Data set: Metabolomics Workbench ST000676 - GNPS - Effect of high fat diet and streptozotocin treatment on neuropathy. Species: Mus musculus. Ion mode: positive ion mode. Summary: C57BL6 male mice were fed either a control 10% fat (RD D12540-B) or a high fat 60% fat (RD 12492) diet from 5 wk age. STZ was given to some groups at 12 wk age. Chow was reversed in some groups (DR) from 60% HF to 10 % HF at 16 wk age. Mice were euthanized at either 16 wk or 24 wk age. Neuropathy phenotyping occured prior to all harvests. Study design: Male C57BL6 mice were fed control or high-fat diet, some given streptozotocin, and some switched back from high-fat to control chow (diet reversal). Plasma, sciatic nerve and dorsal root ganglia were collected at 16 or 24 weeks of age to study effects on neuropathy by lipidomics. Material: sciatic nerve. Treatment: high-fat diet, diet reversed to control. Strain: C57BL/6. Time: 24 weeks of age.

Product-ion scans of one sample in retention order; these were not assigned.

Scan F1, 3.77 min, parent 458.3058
[402.2282,100], [346.1666,24]
[401.2268,18], [345.1617,11]
[290.1039,8], [289.0994,6]

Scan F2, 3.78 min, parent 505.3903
[505.3894,100], [496.8768,43]
[133.0864,7], [370.7430,6]
[177.1140,6], [488.3548,5]
[89.0610,5], [362.2211,5]
[503.2936,4], [488.4117,3]
[385.3571,2], [341.3388,2]
[221.1374,2], [265.1615,2]

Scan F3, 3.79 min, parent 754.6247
[754.6165,100], [298.3443,38]
[298.3100,26], [457.2889,14]
[401.2166,5], [413.2763,4]
[458.2904,2], [297.3348,2]
[696.5248,2], [459.2860,2]
[414.2665,2], [737.4189,1]
[401.2427,1], [736.5367,1]

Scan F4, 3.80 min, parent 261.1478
[98.9760,100], [158.9929,67]
[159.0327,52], [107.0542,39]
[139.9969,35], [141.0050,28]
[99.9785,21], [201.0217,17]
[261.1495,13], [226.1725,12]
[160.0358,10], [140.0020,9]
[135.0744,9], [59.0637,6]

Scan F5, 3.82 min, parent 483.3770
[483.3772,100], [474.8637,42]
[340.2130,14], [466.3543,10]
[89.0579,8], [133.0861,8]
[177.1115,7], [221.1413,7]
[396.3832,5], [88.1153,5]
[348.7293,5], [353.2180,3]
[59.0624,3], [466.4260,3]

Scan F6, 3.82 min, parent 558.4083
[102.1272,100], [457.3079,60]
[475.0110,41], [411.3152,38]
[302.1482,24]

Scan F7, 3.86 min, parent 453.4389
[453.4398,100], [59.0626,14]
[413.2656,4], [435.4265,4]
[354.3376,3], [328.3692,3]
[333.1295,3], [436.3871,3]
[435.3973,2], [393.0191,2]
[151.1374,2], [436.4538,2]
[394.3242,2], [393.3326,2]

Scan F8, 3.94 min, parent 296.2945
[149.0231,100], [205.0842,18]
[279.1596,17], [296.2954,9]
[121.0285,3]

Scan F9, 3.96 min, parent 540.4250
[540.4319,100], [523.4062,61]
[284.3348,42], [253.1047,30]
[262.2531,19], [191.1074,17]
[285.3295,11], [272.2958,10]
[165.0927,8], [211.1003,7]
[235.0912,7], [271.1164,4]
[505.1056,4], [480.2606,4]

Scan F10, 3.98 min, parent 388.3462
[371.3173,100], [129.0550,43]
[259.1879,23], [388.3432,17]
[241.1791,16], [111.0456,14]
[147.0644,14], [101.0594,11]
[371.2253,8], [116.0544,6]
[370.1298,5], [166.0351,3]
[353.3052,3], [83.0495,3]

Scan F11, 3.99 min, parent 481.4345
[481.4367,100], [284.3273,18]
[285.3333,17], [459.3497,17]
[463.2773,9], [140.1397,7]
[285.3510,7], [425.3813,6]
[88.1150,5], [463.4444,4]
[420.4525,4], [413.2578,4]
[357.1945,4], [425.3666,3]

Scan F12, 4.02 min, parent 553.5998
[284.3314,100], [553.6031,19]
[285.3351,7], [273.2996,3]

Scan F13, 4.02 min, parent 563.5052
[285.3347,100], [284.3311,83]

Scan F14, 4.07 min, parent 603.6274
[284.3310,100], [603.6325,35]
[415.3364,4], [545.3983,2]
[285.3366,2]

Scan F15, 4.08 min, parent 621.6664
[284.3306,100], [338.3415,35]
[621.6674,19]

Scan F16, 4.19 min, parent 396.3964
[338.3412,100], [396.3979,76]
[59.0635,10], [284.3359,5]
[340.3219,5], [336.2577,3]
[378.3701,3], [378.3936,2]

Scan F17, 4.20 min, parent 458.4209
[88.1136,100], [398.2970,22]
[441.3189,20], [284.3293,9]
[315.1807,9], [423.3714,8]
[441.3751,6], [88.0806,4]
[417.2986,4], [405.3705,4]
[402.2305,4], [391.3421,3]
[441.4004,3], [265.2588,3]

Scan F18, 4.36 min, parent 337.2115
[59.0630,100], [337.2119,46]
[279.0995,5], [279.0785,2]

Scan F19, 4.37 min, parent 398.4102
[398.4073,100], [340.3585,46]
[59.0628,17], [381.3681,12]
[339.3425,11], [256.2592,9]
[342.3397,7], [380.3914,6]
[285.3348,4], [381.3961,4]
[363.3574,4], [286.1732,3]
[338.3400,3], [284.2948,3]

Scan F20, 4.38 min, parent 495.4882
[495.4901,100], [413.2657,39]
[477.4754,35], [349.3312,5]
[478.4618,5], [437.4144,4]
[434.4702,3], [434.4950,2]
[268.3033,1], [460.4478,1]
[348.3272,1], [210.1799,1]
[308.3488,1], [301.1512,1]

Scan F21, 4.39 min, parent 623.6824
[284.3313,100], [312.3282,68]
[340.3594,67], [606.4767,51]
[623.6785,28], [352.2520,22]
[285.3340,10], [588.4683,8]
[334.2322,8], [286.3178,8]
[588.5096,7], [338.3401,6]
[588.4526,6], [570.4483,4]

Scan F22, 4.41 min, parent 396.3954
[338.3422,100], [326.3405,66]
[59.0623,34], [336.3622,17]
[378.3723,16], [254.2847,14]
[379.3120,12], [295.1955,8]
[379.3522,8], [270.2837,7]
[118.1222,7], [271.3259,5]
[308.2890,5], [340.3195,4]

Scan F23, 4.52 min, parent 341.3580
[255.2872,100], [299.3141,47]
[254.2820,20], [281.3036,8]
[285.2893,7], [301.1453,4]
[297.2953,4], [298.3090,4]
[284.3362,3], [271.3186,3]
[152.0612,3], [323.3211,3]
[324.3286,3], [182.0709,2]

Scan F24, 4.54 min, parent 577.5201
[299.3507,100], [298.3470,77]
[495.2992,27], [352.2548,7]
[299.3127,6], [413.2524,5]
[353.2372,3], [335.2530,3]
[353.2663,2], [414.2946,2]

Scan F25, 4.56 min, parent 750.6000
[413.2693,100], [750.5944,38]
[184.0714,5], [565.4846,5]
[360.3181,3], [298.3485,2]

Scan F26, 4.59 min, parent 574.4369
[574.4375,100], [102.1284,38]
[473.3163,12], [361.1923,4]
[417.2542,4], [279.1583,2]
[149.0218,2], [205.0855,1]
[305.1277,1]

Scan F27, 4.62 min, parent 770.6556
[298.3115,100], [473.3179,56]
[298.3445,35], [417.2527,24]
[361.1935,15], [474.3206,5]
[475.3249,5], [296.3277,2]

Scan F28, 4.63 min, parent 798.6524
[326.3413,100], [798.6519,87]
[473.3176,18], [417.2530,8]
[361.1909,5]

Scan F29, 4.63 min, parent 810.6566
[810.6636,100], [473.3157,65]
[338.3764,42], [338.3481,20]
[417.2581,18], [361.1927,11]
[372.2639,3], [389.2692,2]
[353.2442,2], [354.2539,2]
[390.2845,2], [371.2594,2]
[373.2690,2], [793.5723,2]

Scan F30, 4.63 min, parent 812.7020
[340.3909,100], [812.6963,69]
[340.3206,54], [254.2824,7]
[298.3116,5], [473.3236,4]
[339.3819,4], [338.3810,4]
[475.3237,3], [627.5324,3]
[474.3181,3], [417.2505,3]
[280.3026,2], [474.3013,2]
